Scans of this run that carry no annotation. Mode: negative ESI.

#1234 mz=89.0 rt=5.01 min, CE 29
strong (>30%): 88.8
weak (<5%): 70.9

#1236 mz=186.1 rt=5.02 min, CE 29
strong (>30%): 168.0 166.9 148.0 146.8 124.9 123.9
medium (5-30%): 186.0 168.9 165.9 155.0 154.0 148.9 145.8 143.0 142.1 141.1 140.3 136.0 134.9 127.8 123.0 122.0 116.9 115.9 92.9 91.8 90.9 89.8

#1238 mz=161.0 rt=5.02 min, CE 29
strong (>30%): 160.9 132.9 130.9 116.9 112.8 100.9
medium (5-30%): 142.8 131.8 129.9 128.8 115.8 114.9 98.9 96.8 88.8 86.8 84.8 82.9 72.8 70.7 58.7
weak (<5%): 141.9 127.9 124.9 114.0

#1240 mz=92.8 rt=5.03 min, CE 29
strong (>30%): 92.7
medium (5-30%): 91.9

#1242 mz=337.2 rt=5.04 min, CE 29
strong (>30%): 319.1 140.9 122.8
medium (5-30%): 195.0 124.9
weak (<5%): 217.2 136.9 105.0

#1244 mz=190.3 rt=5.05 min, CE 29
strong (>30%): 190.1
weak (<5%): 176.1 173.0 171.1 170.2 162.8 160.9 146.9 146.0 144.9

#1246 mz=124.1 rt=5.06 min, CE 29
strong (>30%): 123.9 79.6 61.7
medium (5-30%): 104.9 96.9 90.9
weak (<5%): 109.0 80.8 59.7

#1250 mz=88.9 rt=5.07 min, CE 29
strong (>30%): 88.8
medium (5-30%): 87.8

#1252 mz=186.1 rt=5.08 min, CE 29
strong (>30%): 167.9 166.9 165.9 148.0 146.9 125.0 123.9
medium (5-30%): 186.0 154.8 153.8 148.9 145.8 141.9 141.0 135.8 134.9 122.9 121.8 121.0 116.9 115.8 111.6 110.6 93.8 92.9 91.8 90.9 88.9

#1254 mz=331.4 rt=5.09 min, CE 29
strong (>30%): 313.2
medium (5-30%): 331.2 314.3

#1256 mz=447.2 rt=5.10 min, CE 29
strong (>30%): 447.2
medium (5-30%): 432.3 418.3 417.2 347.2 148.8
weak (<5%): 433.3 431.1 367.3 348.2 314.3 267.1 240.9 178.9 158.9

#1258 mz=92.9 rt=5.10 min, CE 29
strong (>30%): 92.8
weak (<5%): 73.9 59.9

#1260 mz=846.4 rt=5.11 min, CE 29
strong (>30%): 784.6 725.6 699.7
medium (5-30%): 769.5 726.6 698.9

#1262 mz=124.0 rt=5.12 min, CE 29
strong (>30%): 123.8 61.8
medium (5-30%): 108.8 104.8 96.8 90.7 79.8
weak (<5%): 103.9 80.9 79.0 77.0

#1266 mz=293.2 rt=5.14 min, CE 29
strong (>30%): 275.2
medium (5-30%): 185.0 171.0

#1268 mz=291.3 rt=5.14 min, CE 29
strong (>30%): 273.1 185.0
medium (5-30%): 289.2 274.2 247.3 209.1 197.1 193.2 186.0 171.0 125.0
weak (<5%): 275.1 272.3 248.2 246.6 126.8

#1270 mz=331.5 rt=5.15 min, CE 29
strong (>30%): 313.3
medium (5-30%): 331.2 314.2

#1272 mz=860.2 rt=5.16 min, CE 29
strong (>30%): 784.6 725.6 699.6
medium (5-30%): 769.5 726.6 698.6
weak (<5%): 798.6

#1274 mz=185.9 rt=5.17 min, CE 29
strong (>30%): 168.1 167.0 166.0 148.0 147.0 123.9
medium (5-30%): 186.1 165.1 154.9 154.1 148.9 146.0 140.9 135.9 134.9 125.0 122.8 121.8 116.9 115.8 92.9 91.8 90.8 89.9
weak (<5%): 133.9 114.8 110.9 72.8

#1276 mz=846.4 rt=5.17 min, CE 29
strong (>30%): 784.6 725.6 699.5
medium (5-30%): 769.5 726.6 698.8

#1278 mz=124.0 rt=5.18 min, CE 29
strong (>30%): 123.8 61.7
medium (5-30%): 104.4 96.7 90.8 79.6 59.8

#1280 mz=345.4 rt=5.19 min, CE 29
strong (>30%): 313.3
medium (5-30%): 332.2 331.3 314.3
weak (<5%): 327.4

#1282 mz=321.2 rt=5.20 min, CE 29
strong (>30%): 303.1
medium (5-30%): 277.2 263.3 165.0

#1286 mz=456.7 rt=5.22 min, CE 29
strong (>30%): 439.6 437.5 427.5 424.8 423.6 421.4 419.3 412.9 393.5 327.3 295.4
medium (5-30%): 436.9 417.3 412.0 411.3 409.3 392.5 373.0 370.4 366.3 346.5 315.6 307.1 287.1 283.1 259.1 241.2 153.0

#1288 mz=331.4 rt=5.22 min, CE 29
strong (>30%): 313.3
medium (5-30%): 331.3 314.3

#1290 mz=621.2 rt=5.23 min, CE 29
strong (>30%): 537.2
medium (5-30%): 579.2 561.1 551.2
weak (<5%): 519.2 477.1

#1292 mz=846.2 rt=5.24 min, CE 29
strong (>30%): 784.6 725.6 699.4
medium (5-30%): 769.7 726.6
weak (<5%): 770.7

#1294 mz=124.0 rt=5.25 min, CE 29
strong (>30%): 123.7 90.8
medium (5-30%): 104.9 79.6 61.8 59.6
weak (<5%): 108.9 107.9 91.8 79.0

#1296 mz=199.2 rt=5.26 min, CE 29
strong (>30%): 199.1
weak (<5%): 181.0

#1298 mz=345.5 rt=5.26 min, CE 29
strong (>30%): 313.3
medium (5-30%): 332.4 331.3 314.3

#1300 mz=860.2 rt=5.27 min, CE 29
strong (>30%): 784.5 725.6 699.6
medium (5-30%): 769.6 726.6 698.5
weak (<5%): 581.6

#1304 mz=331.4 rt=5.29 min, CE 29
strong (>30%): 313.2
medium (5-30%): 331.3 314.3

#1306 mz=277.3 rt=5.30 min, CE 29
strong (>30%): 233.1
medium (5-30%): 234.1
weak (<5%): 192.0

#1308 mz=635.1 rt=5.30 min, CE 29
strong (>30%): 551.2
medium (5-30%): 593.1
weak (<5%): 575.0 533.2 467.2

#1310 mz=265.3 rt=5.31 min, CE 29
strong (>30%): 96.7
weak (<5%): 265.1 221.2

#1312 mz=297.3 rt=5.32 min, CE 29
strong (>30%): 297.1 183.0
medium (5-30%): 198.0 184.0
weak (<5%): 281.0 279.2 253.2 233.1 169.8

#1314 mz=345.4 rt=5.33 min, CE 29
strong (>30%): 313.4
medium (5-30%): 332.4 331.4 314.4

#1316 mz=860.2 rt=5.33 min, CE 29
strong (>30%): 784.6 725.5 698.7
medium (5-30%): 796.7 769.6 737.6 727.8 726.5 699.5 697.5 646.6 645.0
weak (<5%): 782.7 770.6 739.2 711.9 700.1 603.6 581.3

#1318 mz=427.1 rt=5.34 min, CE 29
strong (>30%): 213.1

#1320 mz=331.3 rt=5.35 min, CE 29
strong (>30%): 313.3
medium (5-30%): 331.2 314.2

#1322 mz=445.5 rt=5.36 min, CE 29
strong (>30%): 415.4 313.2
medium (5-30%): 427.4 416.3 332.3 331.3 314.3 295.3 191.0
weak (<5%): 428.5

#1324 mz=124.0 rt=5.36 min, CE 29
strong (>30%): 123.9 61.7
medium (5-30%): 90.7 79.7
weak (<5%): 81.0

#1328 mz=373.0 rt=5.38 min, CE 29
strong (>30%): 341.2 311.3
medium (5-30%): 359.3 356.9 354.6 342.3
weak (<5%): 373.2 355.3 331.4 283.0

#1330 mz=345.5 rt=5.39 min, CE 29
strong (>30%): 313.2
medium (5-30%): 332.3 331.3 314.3

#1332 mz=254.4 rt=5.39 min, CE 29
strong (>30%): 254.5
medium (5-30%): 234.5
weak (<5%): 237.1 235.4 233.4 212.0 209.0

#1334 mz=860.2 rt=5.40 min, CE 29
strong (>30%): 784.6 725.6 698.7
medium (5-30%): 770.9 769.8 728.7 727.7 726.7 725.0 699.7 581.5
weak (<5%): 842.8 799.7 798.0 415.4

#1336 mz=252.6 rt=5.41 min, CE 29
strong (>30%): 252.5 233.4
medium (5-30%): 235.1 232.1
weak (<5%): 234.1 219.8

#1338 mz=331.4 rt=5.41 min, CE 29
strong (>30%): 313.2
medium (5-30%): 331.3 314.3

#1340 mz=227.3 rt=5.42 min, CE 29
strong (>30%): 227.2
weak (<5%): 209.2 208.1 183.1

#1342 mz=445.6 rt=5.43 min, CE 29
strong (>30%): 415.4 313.4
medium (5-30%): 428.5 427.4 416.4 331.4 314.3 191.0
weak (<5%): 332.4 295.3

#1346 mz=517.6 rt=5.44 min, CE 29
strong (>30%): 428.4 427.4 385.4
medium (5-30%): 517.4 487.4 386.4
weak (<5%): 341.4

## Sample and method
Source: Nicotiana tabacum
Material: leaf
Strain: White Burley
Method: LC-MS negative ion mode, Thermo LTQ
Project: M-CMV infected Nicotiana tabacum
